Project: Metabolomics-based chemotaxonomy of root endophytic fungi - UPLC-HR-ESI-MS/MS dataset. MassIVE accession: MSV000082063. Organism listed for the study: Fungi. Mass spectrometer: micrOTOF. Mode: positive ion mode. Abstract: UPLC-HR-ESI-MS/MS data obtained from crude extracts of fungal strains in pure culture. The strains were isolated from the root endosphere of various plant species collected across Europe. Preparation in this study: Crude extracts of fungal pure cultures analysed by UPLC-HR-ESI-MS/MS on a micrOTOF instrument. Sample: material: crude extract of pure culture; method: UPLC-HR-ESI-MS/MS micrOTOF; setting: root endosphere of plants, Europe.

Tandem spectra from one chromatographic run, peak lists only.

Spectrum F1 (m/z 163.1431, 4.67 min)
Major, over 20%: m/z 105.066,124.028,125.155,134.084

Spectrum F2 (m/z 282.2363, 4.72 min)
Major, over 20%: m/z 95.076,95.082,95.088,102.087,107.088,119.085,121.096,125.091,147.116,201.050,264.226,266.223
Moderate, 5 to 20%: m/z 112.949,130.077

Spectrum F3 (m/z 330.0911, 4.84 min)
Major, over 20%: m/z 97.043,102.119,102.125,102.132,107.081,131.049,142.962,159.963,176.145,207.037,227.122,235.009,313.062,313.073

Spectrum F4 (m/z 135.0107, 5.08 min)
Major, over 20%: m/z 103.065,103.071,103.077

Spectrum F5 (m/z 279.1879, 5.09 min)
Major, over 20%: m/z 95.045,95.051,95.082,95.088,95.095,96.082,96.088,130.062,130.069,136.114,136.121,149.017,149.024,201.041

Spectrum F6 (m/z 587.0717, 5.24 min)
Major, over 20%: m/z 99.081,256.032,261.015,261.025,313.984,313.995,331.034,411.666,411.691,411.769,461.079,484.037,484.051,484.065

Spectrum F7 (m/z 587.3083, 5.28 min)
Major, over 20%: m/z 261.015,261.025,261.036,261.046,271.011,331.010,331.022,344.939,411.666,411.691,411.769,446.092,456.101,486.079

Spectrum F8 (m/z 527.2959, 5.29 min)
Major, over 20%: m/z 133.100,133.107,215.111,226.166,226.176,280.013,339.651,367.313,411.666,411.691,411.743,411.769,413.988,414.001

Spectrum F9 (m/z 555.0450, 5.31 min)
Major, over 20%: m/z 136.114,261.025,261.036,287.039,298.942,305.079,353.030,353.042,411.666,411.691,411.769,499.075,526.032,526.047

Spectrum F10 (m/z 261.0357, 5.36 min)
Major, over 20%: m/z 104.027,104.034,107.074,107.081,107.088,107.094,113.064,120.085,121.096,121.103,126.988,128.049,128.056,143.084

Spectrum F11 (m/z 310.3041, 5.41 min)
Major, over 20%: m/z 97.965,97.971,97.977,101.050,101.056,158.889,181.094,183.013,197.134,203.172,218.046,250.142,273.001

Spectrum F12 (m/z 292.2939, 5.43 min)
Major, over 20%: m/z 100.069,100.076,101.044,107.088,119.078,119.085,130.976,155.078,157.117,161.122,196.199,196.208,203.027,203.036

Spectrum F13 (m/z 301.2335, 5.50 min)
Major, over 20%: m/z 105.073,114.005,114.086,135.115,144.882,144.890,165.088,208.172,208.181,229.050,229.060,258.028,269.017,269.028

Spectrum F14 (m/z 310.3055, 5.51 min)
Major, over 20%: m/z 109.108,109.115,111.121,129.057,129.064,134.025,135.034,154.083,159.105,159.113,165.162,165.170,292.281,292.292

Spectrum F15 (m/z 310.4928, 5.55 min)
Major, over 20%: m/z 97.093,103.963,107.088,109.095,126.130,135.078,143.076,149.133,169.111,174.002,182.189,228.033,228.071,230.061

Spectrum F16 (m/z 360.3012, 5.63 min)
Major, over 20%: m/z 95.082,107.081,109.101,121.096,123.082,125.091,222.210,224.241,240.227,250.212,264.257,288.278,306.267,324.274

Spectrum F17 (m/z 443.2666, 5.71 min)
Major, over 20%: m/z 109.095,109.101,125.077,125.084,136.054,156.108,157.085,181.085,256.113,366.996,367.009,411.666,411.691,411.769

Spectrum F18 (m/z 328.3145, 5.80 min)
Major, over 20%: m/z 95.070,95.076,95.082,95.088,109.101,135.115,156.139,225.031,225.250,270.050,292.281,310.303,311.255,311.311

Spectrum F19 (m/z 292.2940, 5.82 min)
Major, over 20%: m/z 95.082,95.088,97.024,97.030,105.079,113.977,139.071,153.036,156.950,168.031,173.024,221.993,222.002,246.100

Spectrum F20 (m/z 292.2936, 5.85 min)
Major, over 20%: m/z 95.082,95.088,97.105,97.958,97.965,105.066,107.074,107.081,130.077,131.078,131.085,131.093,135.027,171.981

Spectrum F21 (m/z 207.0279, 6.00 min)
Major, over 20%: m/z 103.052,105.073,108.095,119.002,120.092,131.078,133.005,135.078,157.045

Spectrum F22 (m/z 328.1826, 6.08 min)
Major, over 20%: m/z 97.099,105.066,105.073,107.074,107.081,107.088,107.094,123.040,123.047,135.122,145.097,145.104,145.112,187.021

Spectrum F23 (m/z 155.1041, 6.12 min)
Major, over 20%: m/z 100.069,100.076,100.082,125.155

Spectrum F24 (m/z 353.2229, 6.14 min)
Major, over 20%: m/z 98.059,105.027,109.101,110.105,154.099,156.108,157.109,159.987,209.090,211.059,221.161,274.020,294.261,313.140

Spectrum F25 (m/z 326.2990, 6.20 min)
Major, over 20%: m/z 99.074,99.081,99.087,121.096,135.115,135.122,139.108,139.116,146.085,167.085,224.222,224.231,224.241,251.127

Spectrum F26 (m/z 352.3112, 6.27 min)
Major, over 20%: m/z 95.057,95.064,114.052,120.064,120.071,136.114,155.101,155.109,166.151,200.151,200.160,209.117,218.102,218.111

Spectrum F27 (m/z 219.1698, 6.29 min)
Major, over 20%: m/z 97.965,97.971,105.073,107.048,107.081,112.026,119.078,121.026,122.020,123.054,133.122,147.116,149.017,149.040

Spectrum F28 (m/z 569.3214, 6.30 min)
Major, over 20%: m/z 213.159,262.176,280.183,310.180,342.032,380.118,390.302,411.666,411.691,411.769,417.446,433.506,440.103,528.103

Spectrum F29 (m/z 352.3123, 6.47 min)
Major, over 20%: m/z 105.066,105.073,105.079,109.101,185.029,196.181,206.024,224.222,224.231,292.281,292.292,292.303,292.314,293.270

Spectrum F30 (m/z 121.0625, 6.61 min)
Major, over 20%: m/z 98.847
